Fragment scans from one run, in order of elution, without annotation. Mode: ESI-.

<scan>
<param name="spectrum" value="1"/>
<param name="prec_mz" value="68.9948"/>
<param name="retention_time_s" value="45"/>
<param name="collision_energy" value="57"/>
<mass_to_charge>68.9948 59.9044 54.8184</mass_to_charge>
<RelativeIntensity>1.00 0.03 0.03</RelativeIntensity>
</scan>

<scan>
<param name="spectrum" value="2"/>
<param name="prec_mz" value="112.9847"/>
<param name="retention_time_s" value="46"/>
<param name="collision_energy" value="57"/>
<mass_to_charge>68.9948 112.9845</mass_to_charge>
<RelativeIntensity>1.00 0.05</RelativeIntensity>
</scan>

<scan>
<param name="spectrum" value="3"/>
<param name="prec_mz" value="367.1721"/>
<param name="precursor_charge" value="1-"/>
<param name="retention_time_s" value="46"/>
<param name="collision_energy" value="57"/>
<mass_to_charge>183.0815 118.4675 95.5447 144.2929 215.1646 306.1134 62.8745 120.3802 73.6169</mass_to_charge>
<RelativeIntensity>1.00 0.31 0.26 0.25 0.25 0.24 0.23 0.22 0.22</RelativeIntensity>
</scan>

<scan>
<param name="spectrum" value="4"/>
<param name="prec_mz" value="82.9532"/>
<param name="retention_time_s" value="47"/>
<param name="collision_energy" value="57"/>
<mass_to_charge>82.9532 66.9583</mass_to_charge>
<RelativeIntensity>1.00 0.12</RelativeIntensity>
</scan>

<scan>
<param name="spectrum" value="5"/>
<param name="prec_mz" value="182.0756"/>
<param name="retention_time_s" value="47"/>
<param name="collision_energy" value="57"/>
<mass_to_charge>138.0854 182.0755 138.0555 108.0446 138.0175 76.0164 53.0538</mass_to_charge>
<RelativeIntensity>1.00 0.96 0.34 0.11 0.09 0.07 0.07</RelativeIntensity>
</scan>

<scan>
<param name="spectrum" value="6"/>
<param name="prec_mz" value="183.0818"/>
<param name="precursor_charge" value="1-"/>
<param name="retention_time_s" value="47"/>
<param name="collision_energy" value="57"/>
<mass_to_charge>183.0818 139.0918 136.0696</mass_to_charge>
<RelativeIntensity>1.00 0.89 0.03</RelativeIntensity>
</scan>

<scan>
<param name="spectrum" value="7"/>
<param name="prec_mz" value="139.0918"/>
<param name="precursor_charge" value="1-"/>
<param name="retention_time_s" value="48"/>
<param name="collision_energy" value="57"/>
<mass_to_charge>139.0919 134.1347 121.8161 59.9401 52.2501 57.8083 64.2026</mass_to_charge>
<RelativeIntensity>1.00 0.18 0.16 0.14 0.12 0.12 0.12</RelativeIntensity>
</scan>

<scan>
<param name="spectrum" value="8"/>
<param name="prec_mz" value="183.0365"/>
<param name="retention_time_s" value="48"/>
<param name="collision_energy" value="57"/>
<mass_to_charge>139.0917 139.1214</mass_to_charge>
<RelativeIntensity>1.00 0.02</RelativeIntensity>
</scan>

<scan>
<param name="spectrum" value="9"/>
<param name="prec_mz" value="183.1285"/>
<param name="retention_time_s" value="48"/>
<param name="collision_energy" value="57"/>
<mass_to_charge>139.0918 139.0641</mass_to_charge>
<RelativeIntensity>1.00 0.02</RelativeIntensity>
</scan>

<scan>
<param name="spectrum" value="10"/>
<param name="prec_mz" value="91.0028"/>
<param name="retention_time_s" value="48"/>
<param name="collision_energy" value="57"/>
<mass_to_charge>59.4580 74.6082 65.3041</mass_to_charge>
<RelativeIntensity>1.00 0.98 0.97</RelativeIntensity>
</scan>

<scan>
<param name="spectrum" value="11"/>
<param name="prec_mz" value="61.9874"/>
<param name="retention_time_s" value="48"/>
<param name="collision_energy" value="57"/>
<mass_to_charge>61.9874</mass_to_charge>
<RelativeIntensity>1.00</RelativeIntensity>
</scan>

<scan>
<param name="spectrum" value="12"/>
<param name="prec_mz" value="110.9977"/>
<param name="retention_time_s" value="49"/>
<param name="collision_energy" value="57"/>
<mass_to_charge>68.0132 78.8109 50.9753</mass_to_charge>
<RelativeIntensity>1.00 0.99 0.89</RelativeIntensity>
</scan>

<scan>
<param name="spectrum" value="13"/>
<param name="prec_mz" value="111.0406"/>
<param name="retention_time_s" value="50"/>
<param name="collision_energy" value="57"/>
<mass_to_charge>111.0409 68.0131</mass_to_charge>
<RelativeIntensity>1.00 0.37</RelativeIntensity>
</scan>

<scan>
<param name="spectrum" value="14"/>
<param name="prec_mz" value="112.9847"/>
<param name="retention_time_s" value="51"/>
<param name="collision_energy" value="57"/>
<mass_to_charge>68.9948 112.9843</mass_to_charge>
<RelativeIntensity>1.00 0.04</RelativeIntensity>
</scan>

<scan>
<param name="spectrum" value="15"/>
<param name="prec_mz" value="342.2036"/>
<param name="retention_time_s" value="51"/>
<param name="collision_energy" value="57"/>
<mass_to_charge>134.0465 342.2042 129.1022 107.0353 296.0818 116.0706 92.0245 54.0754 130.0861 143.1174</mass_to_charge>
<RelativeIntensity>1.00 0.28 0.11 0.11 0.08 0.06 0.04 0.02 0.02 0.02</RelativeIntensity>
</scan>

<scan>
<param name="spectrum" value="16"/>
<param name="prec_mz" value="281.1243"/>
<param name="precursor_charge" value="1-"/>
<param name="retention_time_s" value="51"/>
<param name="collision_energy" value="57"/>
<mass_to_charge>104.9444 231.5674 100.0831 125.6201 106.6109 77.3287</mass_to_charge>
<RelativeIntensity>1.00 0.94 0.91 0.87 0.85 0.78</RelativeIntensity>
</scan>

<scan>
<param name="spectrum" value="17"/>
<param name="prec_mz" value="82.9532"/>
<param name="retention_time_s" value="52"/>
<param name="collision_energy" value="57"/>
<mass_to_charge>82.9532 66.9583</mass_to_charge>
<RelativeIntensity>1.00 0.10</RelativeIntensity>
</scan>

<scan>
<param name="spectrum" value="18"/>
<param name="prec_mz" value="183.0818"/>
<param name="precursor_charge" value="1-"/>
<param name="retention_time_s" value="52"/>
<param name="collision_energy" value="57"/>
<mass_to_charge>183.0819 139.0917 136.0698 161.1949</mass_to_charge>
<RelativeIntensity>1.00 0.93 0.04 0.03</RelativeIntensity>
</scan>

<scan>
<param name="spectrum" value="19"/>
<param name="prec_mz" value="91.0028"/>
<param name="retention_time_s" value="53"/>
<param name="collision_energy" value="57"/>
<mass_to_charge>75.3366 83.3768</mass_to_charge>
<RelativeIntensity>1.00 0.92</RelativeIntensity>
</scan>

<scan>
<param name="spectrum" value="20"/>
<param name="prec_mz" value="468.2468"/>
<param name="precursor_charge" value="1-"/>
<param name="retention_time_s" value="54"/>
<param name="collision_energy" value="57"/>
<mass_to_charge>241.1187 77.5272 168.4004 297.8560 140.7766 346.8315 65.2962</mass_to_charge>
<RelativeIntensity>1.00 0.70 0.66 0.65 0.64 0.63 0.58</RelativeIntensity>
</scan>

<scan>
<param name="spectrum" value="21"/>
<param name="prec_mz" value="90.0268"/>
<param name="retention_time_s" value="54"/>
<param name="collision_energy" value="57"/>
<mass_to_charge>90.0269 67.3145</mass_to_charge>
<RelativeIntensity>1.00 0.09</RelativeIntensity>
</scan>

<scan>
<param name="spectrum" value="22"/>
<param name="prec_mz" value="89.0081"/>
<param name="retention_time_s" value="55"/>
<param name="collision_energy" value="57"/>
<mass_to_charge>71.0128 87.0076 85.1185</mass_to_charge>
<RelativeIntensity>1.00 0.68 0.33</RelativeIntensity>
</scan>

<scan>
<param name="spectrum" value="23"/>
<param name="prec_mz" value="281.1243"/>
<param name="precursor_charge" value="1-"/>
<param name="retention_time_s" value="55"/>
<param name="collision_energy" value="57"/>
<mass_to_charge>61.9874 61.9843 128.9958 269.1938</mass_to_charge>
<RelativeIntensity>1.00 0.16 0.16 0.14</RelativeIntensity>
</scan>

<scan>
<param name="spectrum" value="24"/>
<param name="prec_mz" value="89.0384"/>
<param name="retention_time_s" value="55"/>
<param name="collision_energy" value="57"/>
<mass_to_charge>71.0127 87.0078 84.5854 69.2193</mass_to_charge>
<RelativeIntensity>1.00 0.55 0.36 0.29</RelativeIntensity>
</scan>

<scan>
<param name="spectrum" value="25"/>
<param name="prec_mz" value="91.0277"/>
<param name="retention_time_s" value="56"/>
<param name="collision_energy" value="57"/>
<mass_to_charge>91.0276 70.5897 66.9720</mass_to_charge>
<RelativeIntensity>1.00 0.06 0.05</RelativeIntensity>
</scan>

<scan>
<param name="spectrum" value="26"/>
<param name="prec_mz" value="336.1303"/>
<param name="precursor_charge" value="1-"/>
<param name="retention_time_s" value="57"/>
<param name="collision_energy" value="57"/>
<mass_to_charge>117.0183 73.0282 130.4551 71.3500 70.9466 56.8121</mass_to_charge>
<RelativeIntensity>1.00 0.35 0.17 0.17 0.16 0.15</RelativeIntensity>
</scan>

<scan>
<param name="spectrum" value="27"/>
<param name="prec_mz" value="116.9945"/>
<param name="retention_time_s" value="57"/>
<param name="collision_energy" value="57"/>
<mass_to_charge>73.0286 99.0079</mass_to_charge>
<RelativeIntensity>1.00 0.11</RelativeIntensity>
</scan>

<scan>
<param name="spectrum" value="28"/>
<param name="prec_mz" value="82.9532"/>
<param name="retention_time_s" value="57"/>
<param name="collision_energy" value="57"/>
<mass_to_charge>82.9532 66.9583 50.0787 76.0830</mass_to_charge>
<RelativeIntensity>1.00 0.12 0.01 0.01</RelativeIntensity>
</scan>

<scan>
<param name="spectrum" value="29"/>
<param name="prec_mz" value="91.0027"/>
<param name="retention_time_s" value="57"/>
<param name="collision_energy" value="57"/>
<mass_to_charge>66.6041 53.2234 56.7256</mass_to_charge>
<RelativeIntensity>1.00 0.92 0.90</RelativeIntensity>
</scan>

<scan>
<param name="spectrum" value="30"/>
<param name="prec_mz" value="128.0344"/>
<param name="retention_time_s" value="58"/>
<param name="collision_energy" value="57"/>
<mass_to_charge>128.0346</mass_to_charge>
<RelativeIntensity>1.00</RelativeIntensity>
</scan>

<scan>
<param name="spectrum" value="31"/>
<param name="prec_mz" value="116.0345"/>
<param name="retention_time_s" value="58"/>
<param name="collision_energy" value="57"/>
<mass_to_charge>98.0238 99.9249 72.0446 116.0346</mass_to_charge>
<RelativeIntensity>1.00 0.73 0.60 0.25</RelativeIntensity>
</scan>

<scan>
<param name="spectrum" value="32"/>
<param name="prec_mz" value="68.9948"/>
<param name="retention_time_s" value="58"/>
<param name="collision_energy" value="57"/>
<mass_to_charge>68.9948 54.5884</mass_to_charge>
<RelativeIntensity>1.00 0.05</RelativeIntensity>
</scan>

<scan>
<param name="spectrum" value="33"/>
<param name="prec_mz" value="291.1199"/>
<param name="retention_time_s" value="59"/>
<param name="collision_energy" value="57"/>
<mass_to_charge>117.0183 116.9949 166.9915 73.0282 129.9802</mass_to_charge>
<RelativeIntensity>1.00 0.60 0.56 0.54 0.46</RelativeIntensity>
</scan>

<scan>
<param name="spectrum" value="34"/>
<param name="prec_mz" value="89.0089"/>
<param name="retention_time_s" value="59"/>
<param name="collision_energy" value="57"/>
<mass_to_charge>71.6362 71.0131 86.7608 58.3047 73.2817 83.7780</mass_to_charge>
<RelativeIntensity>1.00 1.00 0.97 0.93 0.84 0.77</RelativeIntensity>
</scan>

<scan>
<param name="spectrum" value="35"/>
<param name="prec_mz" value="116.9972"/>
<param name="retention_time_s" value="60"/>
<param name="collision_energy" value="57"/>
<mass_to_charge>73.0286 99.0077</mass_to_charge>
<RelativeIntensity>1.00 0.11</RelativeIntensity>
</scan>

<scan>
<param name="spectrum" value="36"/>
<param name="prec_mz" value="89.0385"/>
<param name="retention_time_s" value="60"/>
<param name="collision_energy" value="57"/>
<mass_to_charge>71.0130 57.3329 62.8941</mass_to_charge>
<RelativeIntensity>1.00 0.67 0.66</RelativeIntensity>
</scan>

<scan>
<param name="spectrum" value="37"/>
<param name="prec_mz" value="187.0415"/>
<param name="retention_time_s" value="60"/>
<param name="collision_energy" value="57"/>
<mass_to_charge>187.0414 115.0199 71.0131 116.9948 92.9946</mass_to_charge>
<RelativeIntensity>1.00 0.80 0.03 0.03 0.02</RelativeIntensity>
</scan>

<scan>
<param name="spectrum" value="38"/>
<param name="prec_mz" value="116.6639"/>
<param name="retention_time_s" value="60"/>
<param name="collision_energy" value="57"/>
<mass_to_charge>73.0285 81.0919 57.2735</mass_to_charge>
<RelativeIntensity>1.00 0.18 0.15</RelativeIntensity>
</scan>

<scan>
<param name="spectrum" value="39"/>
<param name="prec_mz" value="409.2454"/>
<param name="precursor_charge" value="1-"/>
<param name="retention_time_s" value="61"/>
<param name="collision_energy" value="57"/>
<mass_to_charge>409.2438 213.1236 324.0535 51.9497 69.9719</mass_to_charge>
<RelativeIntensity>1.00 0.23 0.21 0.18 0.16</RelativeIntensity>
</scan>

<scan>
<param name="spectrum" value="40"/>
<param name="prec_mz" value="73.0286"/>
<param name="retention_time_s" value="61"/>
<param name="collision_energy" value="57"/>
<mass_to_charge>73.0286 63.7614</mass_to_charge>
<RelativeIntensity>1.00 0.01</RelativeIntensity>
</scan>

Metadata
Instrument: Thermo Q Exactive HF hybrid Orbitrap
Dose: 20 µM
Medium: Brain Heart Infusion
Material: bacterial growth medium
Treatment: Dicyclominehydrochloride
Run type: medium control
Sample: sample source: bacterial growth media
Data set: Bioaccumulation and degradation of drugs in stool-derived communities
